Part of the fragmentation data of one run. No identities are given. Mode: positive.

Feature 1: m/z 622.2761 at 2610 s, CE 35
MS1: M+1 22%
- (533.336;5)
- (561.276;100)
- (562.264;61)
- (563.312;6)
- (589.214;10)
- (590.229;7)
- (593.319;25)
- (594.323;17)

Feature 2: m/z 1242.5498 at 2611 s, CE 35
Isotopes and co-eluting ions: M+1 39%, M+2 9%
- (502.173;12)
- (561.429;11)
- (621.393;100)
- (798.035;10)
- (822.516;29)
- (829.975;17)
- (838.426;16)
- (852.024;11)
- (926.913;17)
- (988.601;13)
- (1042.812;9)
- (1121.778;19)
- (1193.137;13)
- (1197.886;11)
- (1211.125;45)
- (1214.523;8)
- (1223.513;14)
- (1224.433;15)

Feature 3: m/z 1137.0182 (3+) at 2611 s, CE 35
- (642.666;7)
- (722.167;13)
- (949.888;7)
- (1008.572;7)
- (1010.972;10)
- (1044.110;18)
- (1079.056;42)
- (1079.703;100)
- (1091.979;6)
- (1115.278;17)
- (1116.959;10)
- (1119.706;35)
- (1120.689;7)
- (1121.365;9)
- (1453.680;6)
- (1463.075;17)
- (1501.072;15)
- (1502.074;7)

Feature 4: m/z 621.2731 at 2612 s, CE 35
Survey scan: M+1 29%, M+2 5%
- (533.270;5)
- (561.292;100)
- (562.273;21)
- (589.292;11)
- (593.319;27)
- (594.419;6)

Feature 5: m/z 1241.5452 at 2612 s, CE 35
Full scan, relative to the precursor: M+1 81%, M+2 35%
- (407.202;41)
- (607.321;36)
- (681.406;20)
- (744.260;100)
- (821.667;77)
- (822.553;62)
- (860.678;88)
- (880.335;38)
- (945.629;23)
- (1030.552;34)
- (1192.142;40)
- (1201.999;30)
- (1208.293;27)
- (1209.749;73)
- (1210.683;68)
- (1212.546;48)
- (1213.635;46)
- (1214.636;76)

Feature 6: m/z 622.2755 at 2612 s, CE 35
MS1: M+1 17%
- (533.286;5)
- (561.265;100)
- (562.274;53)
- (563.347;5)
- (589.278;10)
- (590.220;6)
- (593.322;26)
- (594.319;16)

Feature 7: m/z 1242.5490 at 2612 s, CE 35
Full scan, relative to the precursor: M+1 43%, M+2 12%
- (560.710;8)
- (584.170;21)
- (603.252;30)
- (621.304;65)
- (648.421;8)
- (667.156;21)
- (716.376;11)
- (822.153;100)
- (835.567;14)
- (902.480;10)
- (952.956;12)
- (974.810;13)
- (1007.711;14)
- (1102.332;10)
- (1198.356;10)
- (1212.988;7)
- (1213.625;14)
- (1225.922;35)

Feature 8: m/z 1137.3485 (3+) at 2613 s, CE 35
- (782.513;13)
- (833.823;7)
- (851.777;11)
- (926.563;16)
- (983.237;10)
- (1019.505;13)
- (1023.440;17)
- (1031.643;11)
- (1037.796;9)
- (1079.679;100)
- (1083.772;7)
- (1091.901;21)
- (1093.764;15)
- (1101.668;11)
- (1109.786;32)
- (1119.195;22)
- (1377.878;7)
- (1467.826;8)

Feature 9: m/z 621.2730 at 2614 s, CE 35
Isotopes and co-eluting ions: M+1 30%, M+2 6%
- (529.266;3)
- (533.357;5)
- (561.335;100)
- (562.302;20)
- (589.304;9)
- (593.302;27)
- (594.404;6)

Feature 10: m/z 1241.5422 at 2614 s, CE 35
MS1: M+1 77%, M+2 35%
- (613.528;27)
- (645.567;40)
- (647.860;34)
- (813.076;19)
- (843.704;14)
- (852.216;17)
- (864.329;79)
- (916.497;88)
- (944.471;100)
- (1028.944;31)
- (1059.447;68)
- (1075.453;83)
- (1187.670;70)
- (1196.782;79)
- (1206.058;33)
- (1208.809;36)
- (1213.358;46)
- (1219.637;16)

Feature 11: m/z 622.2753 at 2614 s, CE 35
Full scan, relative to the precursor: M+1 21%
- (533.316;5)
- (561.312;100)
- (562.269;54)
- (563.334;5)
- (589.225;10)
- (590.360;5)
- (593.324;28)
- (594.358;14)

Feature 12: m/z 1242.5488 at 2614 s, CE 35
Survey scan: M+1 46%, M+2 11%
- (486.928;10)
- (561.261;9)
- (583.290;17)
- (607.372;9)
- (621.377;100)
- (733.232;12)
- (780.801;12)
- (822.124;22)
- (837.415;8)
- (895.471;14)
- (978.460;12)
- (997.370;15)
- (1043.334;15)
- (1059.292;13)
- (1094.582;9)
- (1121.848;17)
- (1155.734;8)
- (1209.556;10)

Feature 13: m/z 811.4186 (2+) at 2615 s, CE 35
- (666.047;12)
- (679.856;31)
- (680.562;26)
- (722.624;14)
- (727.699;4)
- (736.595;100)
- (737.483;23)
- (787.887;9)
- (788.584;13)
- (793.668;9)
- (801.639;5)
- (994.451;4)
- (1065.487;6)
- (1066.452;4)
- (1164.552;19)
- (1165.577;11)
- (1221.601;7)
- (1222.603;4)

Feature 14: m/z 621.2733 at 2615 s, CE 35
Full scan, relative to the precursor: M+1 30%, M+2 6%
- (533.304;5)
- (561.290;100)
- (562.273;24)
- (589.261;9)
- (593.351;28)
- (594.337;7)

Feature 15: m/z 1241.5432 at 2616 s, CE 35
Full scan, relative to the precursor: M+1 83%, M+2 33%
- (619.557;8)
- (620.487;23)
- (645.065;5)
- (647.742;22)
- (878.274;11)
- (940.637;9)
- (963.519;36)
- (981.463;19)
- (1037.262;6)
- (1093.209;31)
- (1166.090;100)
- (1181.459;17)
- (1209.438;13)
- (1222.639;51)
- (1223.777;12)

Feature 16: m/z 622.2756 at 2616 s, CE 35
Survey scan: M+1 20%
- (533.315;3)
- (561.277;100)
- (562.285;48)
- (563.272;4)
- (589.314;10)
- (590.290;5)
- (593.265;27)
- (594.313;12)

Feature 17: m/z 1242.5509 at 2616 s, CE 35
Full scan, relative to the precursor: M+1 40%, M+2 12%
- (430.423;4)
- (501.361;6)
- (503.082;4)
- (555.293;15)
- (559.427;11)
- (619.969;12)
- (621.379;77)
- (822.006;100)
- (847.994;19)
- (889.576;9)
- (917.051;19)
- (1061.402;10)
- (1062.532;9)
- (1065.059;4)
- (1080.431;4)
- (1183.222;18)
- (1211.946;29)
- (1214.574;12)

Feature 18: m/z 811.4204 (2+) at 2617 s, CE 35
- (665.839;13)
- (666.643;11)
- (680.107;78)
- (681.038;18)
- (722.699;20)
- (727.930;9)
- (736.333;85)
- (737.046;100)
- (788.152;34)
- (793.251;9)
- (794.129;8)
- (801.673;9)
- (994.580;6)
- (1065.460;11)
- (1164.555;25)
- (1165.607;16)
- (1221.513;8)
- (1222.557;7)

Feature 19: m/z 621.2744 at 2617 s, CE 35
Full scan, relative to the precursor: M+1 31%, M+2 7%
- (533.275;5)
- (561.247;100)
- (562.330;22)
- (589.242;10)
- (593.284;28)
- (594.380;8)

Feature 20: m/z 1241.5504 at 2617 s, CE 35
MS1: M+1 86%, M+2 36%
- (583.339;11)
- (647.414;24)
- (681.149;58)
- (689.888;60)
- (837.744;57)
- (962.243;71)
- (1005.584;28)
- (1174.931;36)
- (1179.461;23)
- (1213.784;100)
- (1223.262;48)
- (1224.001;25)

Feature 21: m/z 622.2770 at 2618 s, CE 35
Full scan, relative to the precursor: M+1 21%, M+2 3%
- (533.290;5)
- (561.285;100)
- (562.285;59)
- (563.369;7)
- (589.267;10)
- (590.174;6)
- (593.341;27)
- (594.326;18)

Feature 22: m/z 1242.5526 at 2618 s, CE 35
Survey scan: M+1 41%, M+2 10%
- (400.222;5)
- (426.494;4)
- (531.149;10)
- (559.377;5)
- (560.172;4)
- (583.140;19)
- (615.660;4)
- (621.264;100)
- (702.517;9)
- (851.421;11)
- (909.799;11)
- (955.536;5)
- (1059.531;11)
- (1101.897;15)
- (1181.576;19)
- (1212.097;11)
- (1213.627;7)
- (1214.421;6)

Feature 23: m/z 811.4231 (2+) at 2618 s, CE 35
- (666.102;12)
- (679.853;29)
- (680.564;28)
- (722.352;8)
- (723.089;8)
- (727.742;5)
- (736.652;100)
- (737.614;16)
- (788.124;17)
- (789.034;7)
- (793.184;5)
- (801.713;8)
- (994.394;4)
- (1065.543;6)
- (1066.454;5)
- (1164.530;17)
- (1165.566;10)
- (1221.612;5)

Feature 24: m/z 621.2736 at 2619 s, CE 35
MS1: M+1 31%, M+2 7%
- (533.335;4)
- (561.280;100)
- (562.260;19)
- (589.269;10)
- (593.313;28)
- (594.397;6)

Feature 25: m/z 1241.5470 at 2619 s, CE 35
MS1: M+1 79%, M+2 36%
- (454.139;23)
- (577.303;25)
- (619.247;13)
- (676.438;51)
- (754.531;24)
- (803.342;30)
- (821.421;100)
- (944.791;20)
- (962.211;59)
- (968.066;25)
- (981.362;24)
- (1086.933;44)
- (1181.071;22)
- (1191.183;21)
- (1199.638;90)
- (1208.747;87)
- (1209.695;32)
- (1210.363;11)

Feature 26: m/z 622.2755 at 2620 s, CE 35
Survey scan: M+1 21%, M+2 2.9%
- (533.338;4)
- (561.278;100)
- (562.292;49)
- (563.360;4)
- (589.222;10)
- (590.260;6)
- (593.317;26)
- (594.300;16)

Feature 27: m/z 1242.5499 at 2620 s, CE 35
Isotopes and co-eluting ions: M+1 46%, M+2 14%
- (402.407;42)
- (621.379;100)
- (682.318;32)
- (693.927;33)
- (812.072;31)
- (820.544;22)
- (822.619;47)
- (868.250;20)
- (946.619;28)
- (969.443;18)
- (1076.362;28)
- (1107.039;22)
- (1116.879;21)
- (1121.864;22)
- (1133.411;22)
- (1181.505;44)
- (1214.710;21)
- (1224.251;34)

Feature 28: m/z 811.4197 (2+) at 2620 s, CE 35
- (665.773;11)
- (666.559;14)
- (680.087;84)
- (681.000;17)
- (722.685;20)
- (736.303;100)
- (737.018;91)
- (788.115;30)
- (793.223;11)
- (794.105;10)
- (801.735;11)
- (994.428;7)
- (1065.468;12)
- (1066.566;7)
- (1164.583;28)
- (1165.542;17)
- (1221.559;10)
- (1222.486;7)

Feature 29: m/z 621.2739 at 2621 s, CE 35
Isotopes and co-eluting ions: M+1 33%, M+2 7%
- (533.326;5)
- (561.257;100)
- (562.289;21)
- (589.216;12)
- (593.330;28)
- (594.291;6)

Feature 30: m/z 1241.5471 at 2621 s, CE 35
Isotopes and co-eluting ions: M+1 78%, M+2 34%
- (647.316;40)
- (821.436;100)
- (859.536;47)
- (971.327;35)
- (1005.054;69)
- (1084.063;46)
- (1143.099;18)
- (1201.378;79)
- (1208.386;53)
- (1212.564;40)
- (1213.462;20)
- (1219.486;100)

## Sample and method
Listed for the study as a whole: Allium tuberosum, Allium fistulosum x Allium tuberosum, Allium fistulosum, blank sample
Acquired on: LTQ-FT (Thermo Fisher Scientific)
Run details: organism: Allium tuberosum; cultivar: Kinumidori; tissue: leaf
Data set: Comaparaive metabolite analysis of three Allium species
